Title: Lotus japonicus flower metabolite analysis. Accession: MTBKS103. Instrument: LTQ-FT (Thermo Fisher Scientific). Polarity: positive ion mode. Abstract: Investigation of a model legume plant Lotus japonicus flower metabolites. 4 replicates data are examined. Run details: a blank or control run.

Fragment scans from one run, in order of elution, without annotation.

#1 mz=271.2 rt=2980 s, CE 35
# +++ (>33%)
98.2 171.0 215.0 224.1 229.7 239.3 255.5 262.8 271.2
# ++ (8-33%)
85.2 252.7

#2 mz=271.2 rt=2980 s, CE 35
# +++ (>33%)
147.2 228.7 250.5 251.3 271.2
# ++ (8-33%)
133.4 155.0 175.3 177.1 209.2 213.9 225.0 226.1 229.7 231.4 239.4 243.1 252.6 254.0
# + (<8%)
108.0 132.4 211.4

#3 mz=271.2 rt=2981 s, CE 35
# +++ (>33%)
213.3 228.3 231.3 239.2 240.3 252.6 271.2
# ++ (8-33%)
139.4 141.1 186.0 193.4 196.1 197.4 210.6 215.4 224.4 229.6
# + (<8%)
127.0 173.1

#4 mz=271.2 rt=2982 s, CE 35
# +++ (>33%)
230.0 254.4 271.3
# ++ (8-33%)
174.1 195.4 213.3 227.2 228.8 230.9 232.3 233.9 239.0 240.3 252.5 253.4
# + (<8%)
147.4

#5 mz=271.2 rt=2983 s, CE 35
# +++ (>33%)
187.0 210.9 227.2 229.3 230.1 239.2 271.5
# ++ (8-33%)
253.0

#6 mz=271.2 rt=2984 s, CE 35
# +++ (>33%)
148.5 151.2 217.4 227.5 253.2 271.2
# ++ (8-33%)
82.4 119.0 188.8 252.3

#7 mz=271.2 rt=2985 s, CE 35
# +++ (>33%)
127.4 239.2 253.3 257.5 271.6
# ++ (8-33%)
130.2 211.0 215.2 236.1 240.4 251.0

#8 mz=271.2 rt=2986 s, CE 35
# +++ (>33%)
239.3 253.6 271.3
# ++ (8-33%)
130.2 154.3 160.5 195.0 210.9 214.3 227.4 229.2 231.3 252.2
# + (<8%)
116.2

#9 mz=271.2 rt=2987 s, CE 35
# +++ (>33%)
229.2 239.1 252.8 271.2
# ++ (8-33%)
151.0 190.3 227.1 230.0 231.3 254.6
# + (<8%)
253.9

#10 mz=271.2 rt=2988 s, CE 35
# +++ (>33%)
170.2 211.1 227.3 230.0 254.1 271.4
# ++ (8-33%)
95.2 124.1 151.9 157.2 162.1 189.0 195.1 225.1 229.1 230.7 235.9 239.0 252.4 253.3
# + (<8%)
134.3

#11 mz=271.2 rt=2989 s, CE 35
# +++ (>33%)
225.0 253.1
# ++ (8-33%)
211.0 217.5 224.4 227.3 228.2 229.1 232.0 234.3 238.6 271.4
# + (<8%)
144.3 193.2 252.2

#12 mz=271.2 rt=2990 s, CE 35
# +++ (>33%)
229.9 271.3
# ++ (8-33%)
81.1 108.0 155.2 157.0 173.3 215.2 226.3 239.4 243.1 253.1
# + (<8%)
98.8 149.3

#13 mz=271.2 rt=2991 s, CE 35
# +++ (>33%)
88.0 214.3 215.4 231.3 253.2 271.2
# ++ (8-33%)
173.9 203.3 210.3 212.1 217.3 229.3 230.1 239.3 240.2

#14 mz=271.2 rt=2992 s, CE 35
# +++ (>33%)
211.4 227.4 239.2 253.9 254.7 261.4 271.1
# ++ (8-33%)
95.2 99.2 123.5 161.4 184.4 207.1 225.0 229.9 251.2 252.3
# + (<8%)
88.0 98.0

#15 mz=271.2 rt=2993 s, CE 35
# +++ (>33%)
228.1 230.0 252.8 271.3
# ++ (8-33%)
113.4 135.2 185.8 213.4
# + (<8%)
85.3 201.3

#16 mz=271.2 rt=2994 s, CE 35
# +++ (>33%)
130.3 226.1 231.2 235.4 239.1 252.2 271.1
# ++ (8-33%)
87.9 185.3 201.2 227.2 243.2 253.4

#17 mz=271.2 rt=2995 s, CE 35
# +++ (>33%)
179.3 197.4 215.4 227.3 235.2 239.0 241.4 271.2
# ++ (8-33%)
228.1

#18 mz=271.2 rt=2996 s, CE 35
# +++ (>33%)
135.2 138.9 209.2 215.3 229.1 237.6 252.0 253.3 271.2
# ++ (8-33%)
88.1 183.0 212.2 222.8 230.0 234.3 239.5 251.2
# + (<8%)
182.0 230.8 254.4

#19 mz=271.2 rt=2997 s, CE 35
# +++ (>33%)
135.1 195.1 227.5 229.1 239.6 248.6
# ++ (8-33%)
142.1 185.2 211.3 255.0 271.4

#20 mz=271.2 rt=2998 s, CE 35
# +++ (>33%)
88.1 95.0 148.2 161.2 211.2 213.1 227.2 228.1 228.9 231.3 239.3 247.0 250.1 253.2 254.3 271.5
# ++ (8-33%)
104.3 126.8 238.5

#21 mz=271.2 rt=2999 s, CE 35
# +++ (>33%)
186.3 239.3 253.3 271.2
# ++ (8-33%)
140.9 214.0 225.4 229.2 229.8 232.3 233.4 235.2 254.1 256.4
# + (<8%)
150.4 240.2

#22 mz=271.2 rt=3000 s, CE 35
# +++ (>33%)
214.3 253.2 254.4 271.5
# ++ (8-33%)
95.3 116.3 141.2 189.1 195.3 227.3 231.0

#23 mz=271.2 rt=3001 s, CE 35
# +++ (>33%)
229.0 229.9 230.9 248.9 249.8 250.7 253.1 257.7 260.5
# ++ (8-33%)
184.0 211.5 224.9 226.1 228.1 239.9 241.9 248.0 251.5 252.2 254.2 256.2 257.0 258.5 259.5 261.6 271.2
# + (<8%)
157.2 212.1 239.0 240.9 243.2 244.8 247.3 255.3 262.5 268.9

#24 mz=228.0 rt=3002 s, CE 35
# +++ (>33%)
186.9

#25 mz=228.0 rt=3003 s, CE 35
# +++ (>33%)
186.9
# + (<8%)
187.9 207.5 208.5

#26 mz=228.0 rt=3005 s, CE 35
# +++ (>33%)
186.9
# + (<8%)
208.5

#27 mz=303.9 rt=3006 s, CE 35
# +++ (>33%)
262.8
# ++ (8-33%)
263.9 280.7 283.4 292.2
# + (<8%)
218.9 281.7 282.4 291.3

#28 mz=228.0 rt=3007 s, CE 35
# +++ (>33%)
186.9
# + (<8%)
187.9 207.5 208.5 217.3

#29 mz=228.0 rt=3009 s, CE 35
# +++ (>33%)
186.9
# + (<8%)
207.4

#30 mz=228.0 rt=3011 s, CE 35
# +++ (>33%)
187.0
# ++ (8-33%)
208.5
# + (<8%)
188.0 206.6 207.5 217.2

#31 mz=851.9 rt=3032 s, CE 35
# +++ (>33%)
800.2 828.7
# ++ (8-33%)
602.0 685.6 717.4 761.6 816.1 833.4
